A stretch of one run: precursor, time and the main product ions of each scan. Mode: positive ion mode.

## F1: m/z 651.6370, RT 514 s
264.264 11
265.273 17
266.274 15
267.282 7
284.288 5
615.619 10
631.615 4
633.625 100
633.674 5
645.578 5
645.610 4
651.635 29

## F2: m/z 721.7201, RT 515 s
236.236 15
264.270 7
369.354 5
370.354 6
586.589 8
604.599 100
622.613 24
661.504 4
721.712 14

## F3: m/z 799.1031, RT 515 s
217.018 61
411.046 100
587.060 5
605.071 33
799.102 19

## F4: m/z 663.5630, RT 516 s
161.135 9
277.214 17
278.279 8
278.294 16
279.287 27
295.226 25
296.288 9
369.352 92
439.203 14
477.471 8
495.266 40
551.321 35
551.346 19
607.349 11
607.389 47
645.590 8
645.628 100
663.573 69

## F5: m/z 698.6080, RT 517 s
295.228 7
369.351 100
663.570 11
698.600 62

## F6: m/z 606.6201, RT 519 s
266.283 29
284.294 4
340.354 12
588.603 38
606.616 100

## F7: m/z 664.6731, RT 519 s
59.063 12
278.287 6
279.289 7
280.291 4
628.618 4
629.535 2
646.634 45
647.544 3
664.664 100

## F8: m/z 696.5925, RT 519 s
369.355 36
579.511 4
579.536 9
580.546 7
581.537 100
661.546 8
678.676 9

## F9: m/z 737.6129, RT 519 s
59.063 5
264.272 4
432.287 3
579.531 16
619.616 3
619.660 2
620.611 9
630.621 4
631.641 2
632.630 14
632.670 6
638.639 7
650.629 21
650.672 3
655.629 5
702.598 4
720.587 7
737.617 100

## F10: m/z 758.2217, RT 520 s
147.066 1
184.073 6
207.033 2
221.083 4
267.001 1
281.050 18
295.104 1
299.066 2
341.018 9
355.069 7
415.034 7
429.086 9
475.014 1
503.108 13
755.788 1
758.219 100

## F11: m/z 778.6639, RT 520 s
184.072 4
221.048 16
237.045 11
461.294 14
473.328 32
479.383 4
489.321 10
575.488 5
595.450 7
671.599 10
713.578 10
718.570 12
725.612 9
743.622 100
760.630 4
761.628 24

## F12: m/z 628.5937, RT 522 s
313.279 4
327.291 13
341.302 14
355.289 5
355.322 4
411.349 4
439.377 3
467.404 3
523.475 6
593.547 78
606.614 5
628.596 100

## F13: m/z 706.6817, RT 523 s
59.062 10
333.271 1
339.291 3
383.311 3
385.344 10
409.336 3
433.321 3
435.341 2
461.361 2
547.470 11
573.487 3
630.610 2
630.634 1
671.568 7
689.559 3
689.579 2
690.623 2
706.675 100

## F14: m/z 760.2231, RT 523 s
184.073 100
195.029 5
281.049 11
282.044 5
343.013 4
355.066 11
371.051 16
371.067 5
372.059 19
417.034 8
430.343 7
431.078 9
504.125 4
505.109 10
566.090 17
760.215 65

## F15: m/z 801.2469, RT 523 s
125.002 7
184.073 100
195.035 12
217.017 50
218.022 26
411.047 42
412.054 64
413.054 39
589.045 12
606.095 9
607.077 36
658.623 22
659.614 10
660.634 8
660.662 11
783.084 15
783.668 13
801.247 40

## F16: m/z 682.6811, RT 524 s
59.063 11
250.257 3
264.274 2
265.270 4
367.335 2
369.352 7
497.265 3
553.323 3
609.395 6
618.608 5
619.622 23
624.636 5
637.636 7
646.620 3
664.661 2
665.459 36
665.544 3
682.684 100

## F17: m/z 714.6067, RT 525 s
283.269 8
367.329 8
369.350 100
383.329 8
441.321 17
441.343 9
455.354 12
469.348 16
509.471 6
551.491 7
563.390 9
599.487 6
679.565 18
679.577 9
696.659 6
697.524 9
697.571 14
697.605 15

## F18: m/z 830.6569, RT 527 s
116.967 6
184.074 36
195.036 100

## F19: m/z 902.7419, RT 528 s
293.210 8
575.501 27
577.522 2
603.457 6
603.524 2
605.475 23
629.474 43
631.493 3
843.627 2
867.694 6
867.726 2
885.709 8
902.734 100

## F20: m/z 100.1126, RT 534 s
53.043 5
55.057 100
83.087 77
100.115 52

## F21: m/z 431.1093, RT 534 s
116.968 17
195.036 71
237.083 100
431.113 10

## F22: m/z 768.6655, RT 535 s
184.075 25
195.034 6
310.313 29
361.273 11
361.286 7
423.395 6
467.351 7
467.374 33
495.410 32
579.534 27
579.562 6
627.533 33
627.550 8
633.637 15
672.621 9
672.646 8
708.565 6
768.657 100

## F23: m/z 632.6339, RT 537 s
252.268 7
264.268 63
282.278 12
368.388 3
602.620 5
614.621 18
632.630 100

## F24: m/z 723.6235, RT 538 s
59.062 13
335.226 9
369.352 7
370.340 8
580.391 4
608.557 9
608.596 4
632.585 6
632.630 34
636.603 10
650.664 9
663.466 18
663.509 8
706.503 100
723.619 95

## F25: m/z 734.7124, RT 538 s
59.063 10
171.120 5
184.073 24
435.356 9
437.350 18
437.374 17
463.372 11
463.396 8
491.404 31
517.426 9
519.426 10
545.438 5
545.460 9
573.488 23
634.659 7
635.644 36
674.627 15
734.711 100

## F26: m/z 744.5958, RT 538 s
147.123 4
184.074 18
197.080 31
233.117 2
245.220 3
310.316 4
311.305 3
337.263 3
369.346 20
603.521 19
603.569 5
618.373 6
629.538 6
695.529 8
727.548 12
727.558 4
727.616 24
744.591 100

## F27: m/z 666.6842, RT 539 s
59.063 16
195.035 1
265.271 1
268.300 1
369.351 12
551.490 1
589.069 1
608.622 2
608.658 2
630.609 1
631.505 1
631.568 3
647.636 1
648.584 1
648.636 8
656.636 2
656.659 3
666.681 100

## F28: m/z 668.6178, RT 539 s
339.285 21
369.339 24
633.576 100
651.586 5
668.616 33

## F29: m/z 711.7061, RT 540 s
59.063 12
264.262 6
264.287 2
265.280 2
342.209 4
437.346 1
578.524 3
614.623 4
632.628 18
632.662 6
634.630 3
635.624 2
650.615 2
650.644 8
651.499 2
653.666 2
694.559 2
711.702 100

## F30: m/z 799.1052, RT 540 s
217.018 60
411.046 100
587.054 6
605.071 37
799.106 17

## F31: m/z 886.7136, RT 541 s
195.037 25
237.082 100
253.087 8
549.481 7
575.497 12
587.453 8
589.478 67
597.498 6
599.499 36
613.464 10
625.499 7
672.612 17
706.704 16
724.710 21
804.551 6
851.708 65
869.708 33
869.759 6

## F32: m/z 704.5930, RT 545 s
147.118 6
161.129 7
175.147 6
184.073 11
259.237 5
301.220 6
367.335 31
369.351 100
669.555 28
704.583 61

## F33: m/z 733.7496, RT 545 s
266.282 10
284.295 4
616.637 19
634.644 100
716.593 6
733.758 12

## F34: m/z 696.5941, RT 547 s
293.210 10
311.221 8
369.349 100
423.343 4
581.544 28
678.673 13
679.560 6
696.591 65

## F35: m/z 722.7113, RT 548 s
59.063 14
264.267 1
369.354 3
423.342 1
425.359 2
425.378 1
451.370 1
477.396 1
547.483 1
575.495 1
575.512 1
607.563 3
623.641 2
646.648 5
704.694 2
705.503 1
720.397 1
722.710 100

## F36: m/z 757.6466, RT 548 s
59.063 5
184.073 9
184.091 3
195.033 5
483.347 4
484.317 6
484.358 5
552.492 5
575.506 4
576.490 8
576.513 10
576.532 4
613.899 9
672.623 5
675.614 12
675.643 19
699.481 6
757.644 100

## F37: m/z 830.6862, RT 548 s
184.072 7
195.036 2
519.440 14
531.393 2
545.453 2
547.472 2
571.463 3
573.488 3
599.499 32
601.517 16
687.637 2
768.598 2
770.591 2
771.477 2
813.648 4
813.680 2
830.685 100

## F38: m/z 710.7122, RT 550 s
59.063 12
100.113 2
183.177 2
411.343 7
437.358 5
439.377 13
465.390 19
467.407 14
493.423 23
521.456 23
523.467 2
549.474 4
623.645 10
647.652 5
652.663 5
692.676 2
693.653 2
710.706 100

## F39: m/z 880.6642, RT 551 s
184.073 5
217.016 7
569.456 9
571.467 8
573.483 5
575.499 29
621.487 10
649.522 7
686.638 100
845.667 7
863.675 10

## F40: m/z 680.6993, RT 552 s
59.062 7
367.335 14
369.349 13
439.201 7
495.265 17
551.324 27
603.039 4
607.386 38
662.675 13
663.449 100
680.695 49

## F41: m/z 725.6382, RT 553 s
59.063 15
116.969 2
195.036 2
494.434 1
531.275 1
542.484 3
604.939 1
649.642 1
666.466 1
681.488 1
689.554 1
708.605 1
723.325 2
725.638 100

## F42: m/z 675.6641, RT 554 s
360.352 44
640.625 100
675.664 10

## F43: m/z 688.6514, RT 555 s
259.248 1
287.272 1
319.234 1
360.355 8
367.337 2
369.356 19
370.356 1
371.356 1
640.620 9
640.643 6
640.685 1
653.619 2
671.566 7
688.651 100

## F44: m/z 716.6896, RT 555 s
59.063 33
716.688 100

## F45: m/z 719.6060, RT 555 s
59.064 18
60.066 1
62.061 2
184.065 1
195.044 2
281.284 4
309.247 2
340.288 3
360.354 3
404.364 2
640.626 14
641.594 3
641.612 4
641.639 7
684.593 3
719.605 100

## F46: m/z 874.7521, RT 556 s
217.018 52
575.477 5
577.486 5
680.620 100
874.743 18

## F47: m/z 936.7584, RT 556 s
311.238 1
575.505 4
589.488 4
591.433 1
591.495 14
601.521 4
615.494 2
617.459 2
617.497 1
623.498 6
625.519 2
637.487 7
639.501 4
649.507 2
663.499 10
901.730 4
919.736 21
936.750 100

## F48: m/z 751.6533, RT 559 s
59.065 11
88.072 2
328.266 2
361.171 2
691.516 7
734.677 1
751.645 100

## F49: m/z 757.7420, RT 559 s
83.087 3
100.113 43
337.243 8
338.243 6
697.586 22
757.743 100

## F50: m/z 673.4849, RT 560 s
358.338 16
638.615 100

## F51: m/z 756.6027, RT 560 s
100.114 2
337.240 25
355.247 3
397.296 2
696.582 37
756.606 100

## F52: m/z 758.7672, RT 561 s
83.087 5
100.113 75
101.116 11
184.073 100
337.243 7
338.244 9
339.245 5
371.050 9
371.069 5
549.504 5
565.086 11
696.601 5
697.593 5
698.594 22
756.156 5
756.308 5

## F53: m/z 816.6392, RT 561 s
184.073 7
337.240 10
696.586 23
756.604 100
757.604 6

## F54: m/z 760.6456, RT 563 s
184.073 50
461.362 9
487.375 15
523.469 5
575.493 4
577.514 100

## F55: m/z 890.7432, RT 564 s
570.453 8
571.463 11
573.488 20
575.500 13
576.503 19
577.508 51
590.483 27
591.490 47
592.499 26
593.503 30
599.498 20
601.516 11
602.516 16
603.526 27
616.497 24
617.505 36
855.736 100
873.739 53

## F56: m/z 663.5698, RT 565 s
277.215 5
295.225 13
369.350 28
439.204 1
495.260 6
551.325 8
607.390 5
645.643 2
663.562 100

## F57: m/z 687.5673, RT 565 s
301.215 6
319.227 24
369.349 82
687.559 100

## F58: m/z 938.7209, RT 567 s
575.501 19
577.518 95
591.495 11
593.455 32
593.508 12
601.511 16
603.529 11
617.451 11
619.469 65
621.490 23
623.495 9
625.511 13
639.495 25
647.504 30
665.507 36
903.738 96
921.682 12
921.743 100

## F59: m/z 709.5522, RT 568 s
59.062 2
133.085 1
137.135 1
147.118 1
295.239 1
341.208 13
367.330 2
368.343 1
369.348 8
370.345 2
370.359 5
394.351 1
411.336 1
674.580 2
674.611 2
692.389 1
692.596 3
709.549 100

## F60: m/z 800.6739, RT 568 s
264.267 22
502.497 21
599.502 8
782.735 100
800.683 64

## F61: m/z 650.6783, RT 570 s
264.270 9
268.293 2
268.309 2
282.279 2
282.316 15
296.335 5
300.325 3
354.367 2
368.388 7
632.654 40
633.661 3
650.675 100

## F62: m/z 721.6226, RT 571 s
59.063 11
451.214 1
719.305 1
721.619 100

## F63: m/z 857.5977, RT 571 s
59.063 9
116.967 6
195.036 100
663.563 5
762.497 15
774.536 8
792.557 12
797.455 6
840.685 7
857.593 89

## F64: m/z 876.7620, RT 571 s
237.080 9
531.424 9
557.452 22
571.460 11
577.479 89
577.510 82
579.500 14
589.478 9
589.509 13
591.493 28
603.528 100
611.506 10
617.521 10
621.493 11
859.674 17
859.711 17
869.646 12
869.718 10

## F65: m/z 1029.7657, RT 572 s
59.064 35
195.037 79
259.067 23
447.365 18
793.634 24
793.663 24
835.596 45
835.642 16
895.694 34
925.419 17
944.776 26
947.742 100
969.627 18
969.659 35
970.724 26
971.659 18
976.614 35
1012.771 27

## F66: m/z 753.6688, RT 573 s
59.062 12
133.088 1
362.277 1
370.345 1
453.383 1
454.386 1
508.444 1
550.481 2
550.500 1
551.481 2
552.492 3
694.522 1
717.582 4
718.681 1
753.664 100

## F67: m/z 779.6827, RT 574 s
59.063 15
221.047 2
222.048 1
461.287 1
473.331 1
474.330 2
578.516 1
726.623 1
732.584 1
743.438 1
744.618 12
762.640 1
777.209 1
779.682 100

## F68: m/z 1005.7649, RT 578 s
59.062 2
184.074 2
195.037 5
259.068 3
769.634 19
810.605 3
811.595 11
811.642 2
835.634 2
847.671 6
920.646 4
920.691 8
923.693 2
945.639 3
945.669 4
945.711 8
947.715 5
1005.778 100

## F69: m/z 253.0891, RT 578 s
59.064 43
116.969 77
134.979 7
195.037 100
253.090 9

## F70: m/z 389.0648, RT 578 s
116.969 29
134.978 4
195.036 100
371.055 21
389.062 7

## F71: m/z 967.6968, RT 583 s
195.036 53
201.163 5
285.222 4
311.235 5
337.273 15
338.278 7
621.484 56
622.487 90
624.504 4
645.489 4
646.489 10
647.497 59
648.501 100
669.482 9
670.492 25
932.748 6
950.728 50
964.649 6

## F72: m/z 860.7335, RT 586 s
549.485 80
551.502 28
575.501 7
577.515 20
587.463 4
843.700 23
860.725 100

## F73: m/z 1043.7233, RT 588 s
116.969 6
195.035 100
697.514 10
698.519 11
847.654 5
848.684 9
849.686 32
1026.792 4

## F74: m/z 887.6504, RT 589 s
575.502 56
576.506 100
577.518 25
578.521 47
614.480 7
852.712 5
870.724 40

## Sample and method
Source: Homo sapiens
Study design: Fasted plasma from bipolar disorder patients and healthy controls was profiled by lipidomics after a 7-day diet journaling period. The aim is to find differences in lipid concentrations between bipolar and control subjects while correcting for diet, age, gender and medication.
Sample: clinical group: bipolar disorder (type I); method: positive mode QTOF; material: fasted plasma
Study: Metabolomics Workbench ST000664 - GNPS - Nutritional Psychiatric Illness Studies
